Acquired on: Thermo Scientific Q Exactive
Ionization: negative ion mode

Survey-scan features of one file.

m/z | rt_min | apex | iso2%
734.967 | 17.52 | 3.1e5 | -
639.956 | 17.52 | 3.1e5 | -
886.984 | 17.52 | 2.9e5 | -
605.017 | 17.52 | 2.8e5 | -
654.005 | 17.52 | 2.7e5 | -
887.531 | 17.52 | 2.3e5 | -
899.013 | 17.52 | 6.0e5 | -
944.507 | 17.52 | 4.9e5 | -
587.476 | 17.52 | 4.8e5 | -
166.984 | 17.52 | 3.1e5 | -
981.016 | 17.53 | 2.8e5 | -
554.016 | 17.54 | 4.6e5 | -
728.022 | 17.54 | 4.5e5 | -
494.996 | 17.54 | 3.9e5 | -
963.974 | 17.54 | 3.6e5 | -
606.942 | 17.54 | 3.5e5 | -
992.995 | 17.54 | 3.4e5 | -
157.123 | 17.54 | 3.3e5 | -
210.000 | 17.54 | 2.7e5 | -
468.707 | 17.55 | 7.3e5 | -
942.941 | 17.55 | 5.1e5 | -
451.988 | 17.55 | 2.8e5 | -
969.036 | 17.55 | 2.7e5 | -
308.031 | 17.55 | 5.8e5 | -
550.620 | 17.55 | 3.5e5 | -
892.029 | 17.55 | 3.0e5 | -
156.928 | 17.55 | 2.8e5 | -
128.005 | 17.55 | 2.8e5 | -
927.467 | 17.55 | 2.5e5 | -
878.962 | 17.55 | 2.3e5 | -
809.524 | 17.56 | 9.1e5 | -
141.966 | 17.56 | 6.8e5 | -
628.478 | 17.56 | 5.5e5 | -
659.002 | 17.56 | 5.2e5 | -
896.021 | 17.56 | 5.0e5 | -
606.999 | 17.56 | 4.8e5 | -
592.029 | 17.56 | 4.6e5 | -
223.148 | 17.56 | 9.1e5 | -
305.227 | 17.56 | 7.9e5 | -
715.540 | 17.56 | 6.1e5 | -
770.947 | 17.56 | 5.6e5 | -
362.981 | 17.56 | 5.6e5 | -
922.973 | 17.56 | 4.7e5 | -
665.985 | 17.56 | 4.5e5 | -
911.494 | 17.56 | 3.6e5 | -
554.040 | 17.56 | 3.1e5 | -
808.984 | 17.56 | 2.2e5 | -
534.994 | 17.57 | 3.3e5 | -
176.984 | 17.57 | 3.1e5 | -
887.531 | 17.57 | 2.6e5 | -
973.530 | 17.57 | 3.3e5 | -
807.957 | 17.57 | 2.8e5 | -
889.960 | 17.58 | 2.5e5 | -
142.320 | 17.58 | 2.5e5 | -
747.488 | 17.58 | 7.1e5 | -
751.982 | 17.58 | 3.2e5 | -
673.997 | 17.58 | 2.9e5 | -
157.054 | 17.58 | 2.8e5 | -
387.270 | 17.59 | 1.4e6 | -
610.970 | 17.59 | 1.2e6 | -
653.004 | 17.59 | 1.2e6 | -
717.966 | 17.59 | 9.5e5 | -
799.969 | 17.59 | 6.9e5 | -
665.485 | 17.59 | 6.8e5 | -
852.951 | 17.59 | 5.6e5 | -
455.014 | 17.59 | 5.4e5 | -
699.000 | 17.59 | 4.8e5 | -
695.007 | 17.59 | 4.6e5 | -
792.984 | 17.59 | 3.0e5 | -
636.465 | 17.59 | 2.7e5 | -
739.502 | 17.59 | 1.2e6 | -
304.819 | 17.59 | 9.4e5 | -
810.026 | 17.59 | 7.4e5 | -
469.350 | 17.59 | 7.2e5 | -
710.480 | 17.59 | 5.9e5 | -
833.485 | 17.59 | 4.9e5 | -
591.993 | 17.59 | 4.9e5 | -
605.017 | 17.59 | 4.5e5 | -
674.539 | 17.59 | 4.5e5 | -
551.446 | 17.59 | 3.9e5 | -
660.990 | 17.59 | 3.4e5 | -
139.730 | 17.59 | 1.9e5 | -
583.983 | 17.60 | 4.4e5 | -
777.009 | 17.60 | 4.1e5 | -
838.982 | 17.60 | 3.1e5 | -
788.490 | 17.61 | 5.7e5 | -
851.025 | 17.61 | 5.0e5 | -
429.024 | 17.61 | 3.8e5 | -
686.519 | 17.61 | 1.3e6 | -
222.892 | 17.61 | 9.4e5 | -
140.967 | 17.61 | 8.6e5 | -
706.487 | 17.61 | 8.2e5 | -
386.735 | 17.61 | 5.6e5 | -
822.980 | 17.61 | 4.3e5 | -
919.985 | 17.61 | 4.3e5 | -
344.959 | 17.61 | 4.2e5 | -
956.488 | 17.61 | 3.1e5 | -
932.025 | 17.62 | 7.5e5 | -
962.049 | 17.62 | 5.6e5 | -
444.986 | 17.62 | 4.6e5 | -
